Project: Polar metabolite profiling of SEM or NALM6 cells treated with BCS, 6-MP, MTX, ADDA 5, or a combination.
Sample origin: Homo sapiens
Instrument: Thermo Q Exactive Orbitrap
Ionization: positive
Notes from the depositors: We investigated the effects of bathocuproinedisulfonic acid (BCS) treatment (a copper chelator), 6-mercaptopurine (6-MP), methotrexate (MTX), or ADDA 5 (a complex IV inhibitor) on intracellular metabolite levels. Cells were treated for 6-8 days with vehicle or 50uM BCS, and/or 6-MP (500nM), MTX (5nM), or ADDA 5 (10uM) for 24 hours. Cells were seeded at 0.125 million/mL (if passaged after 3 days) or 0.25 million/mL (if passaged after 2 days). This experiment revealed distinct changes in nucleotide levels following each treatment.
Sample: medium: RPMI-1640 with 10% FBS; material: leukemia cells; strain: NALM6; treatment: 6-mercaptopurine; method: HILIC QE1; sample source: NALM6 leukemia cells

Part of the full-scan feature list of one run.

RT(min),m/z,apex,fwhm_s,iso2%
13.95,124.082,4.5e5,10,-
13.95,175.125,1.5e5,21,-
13.95,175.108,1.1e5,15,-
13.95,288.195,4.5e4,64,-
13.95,145.133,4.0e4,26,-
13.95,97.039,4.0e4,33,-
13.95,192.076,3.9e4,26,-
13.95,241.154,3.5e4,18,-
13.98,185.118,8.2e4,16,-
13.98,157.108,7.1e4,31,-
13.98,179.027,3.6e4,20,-
13.98,160.133,3.6e4,24,-
14.00,158.092,6.0e5,26,-
14.00,197.100,3.6e5,28,-
14.00,175.126,2.5e5,29,-
14.00,138.105,1.3e5,36,-
14.00,70.065,1.1e5,28,-
14.00,175.180,1.1e5,15,-
14.00,219.108,7.8e4,26,-
14.00,253.096,6.2e4,31,-
14.00,165.066,5.4e4,39,-
14.00,185.134,5.1e4,13,-
14.00,166.013,5.0e4,95,-
14.00,409.071,4.3e4,13,-
14.00,175.147,3.7e4,15,-
14.03,219.082,1.2e5,21,-
14.06,125.084,3.7e5,11,-
14.06,175.111,2.6e5,29,-
14.06,338.341,4.6e4,23,-
14.06,114.102,3.4e4,11,-
14.08,176.116,5.8e5,29,-
14.08,184.123,5.4e5,28,-
14.08,130.097,2.3e5,29,-
14.08,184.129,1.9e5,31,-
14.08,187.131,6.0e4,21,-
14.08,175.058,5.0e4,15,-
14.08,129.066,4.8e4,13,-
14.08,229.090,3.8e4,15,-
14.08,206.055,3.7e4,31,-
14.11,188.175,3.3e5,98,-
14.11,119.085,2.0e5,33,-
14.11,112.087,5.1e4,62,-
14.11,307.267,5.0e4,149,-
14.11,145.170,4.6e4,178,-
14.11,100.076,4.1e4,23,-
14.11,282.115,3.8e4,29,-
14.11,170.096,3.2e4,18,-
14.14,116.070,3.0e5,42,-
14.14,710.076,1.1e5,11,-
14.14,143.081,1.1e5,72,-
14.14,122.084,7.0e4,31,-
14.14,185.120,6.1e4,18,-
14.14,176.081,4.3e4,64,-
14.14,89.107,4.2e4,24,-
14.14,461.972,4.0e4,18,-
14.14,237.169,3.9e4,10,-
14.14,471.269,3.7e4,13,-
14.14,115.086,3.2e4,13,-
14.17,519.259,1.4e5,153,-
14.17,167.103,1.2e5,26,-
14.17,207.109,1.2e5,26,-
14.17,428.036,1.0e5,15,-
14.17,244.128,7.5e4,28,-
14.17,112.112,5.4e4,33,-
14.17,419.112,4.8e4,18,-
14.17,252.105,4.3e4,15,-
14.19,169.060,4.6e4,222,-
14.19,484.253,4.2e4,13,-
14.19,249.107,4.2e4,96,-
14.19,198.112,4.1e4,21,-
14.19,244.088,3.3e4,88,-
14.22,72.068,1.6e5,41,-
14.22,828.254,5.6e4,15,-
14.22,221.055,5.3e4,141,-
14.22,300.216,4.3e4,34,-
14.22,206.066,3.8e4,57,-
14.22,171.040,3.7e4,13,-
14.22,113.034,3.7e4,65,-
14.22,166.086,3.6e4,20,-
14.22,191.045,3.3e4,7,-
14.25,192.076,3.5e4,51,-
14.27,157.170,1.8e5,98,-
14.30,175.128,1.2e5,33,-
14.30,175.131,8.5e4,28,-
14.30,100.075,4.3e4,34,-
14.38,173.092,5.9e4,119,-
14.38,710.219,5.4e4,13,-
14.38,124.041,4.9e4,52,-
14.38,157.060,4.3e4,80,-
14.38,230.065,4.2e4,28,-
14.38,399.346,4.2e4,8,-
14.38,397.202,3.8e4,20,-
14.38,225.196,3.7e4,44,-
14.38,225.071,3.4e4,8,-
14.38,416.001,3.4e4,15,-
14.38,122.060,3.3e4,28,-
14.41,117.113,7.7e4,54,-
14.41,96.044,5.1e4,62,-
14.41,165.029,5.1e4,131,-
14.41,97.076,4.4e4,25,-
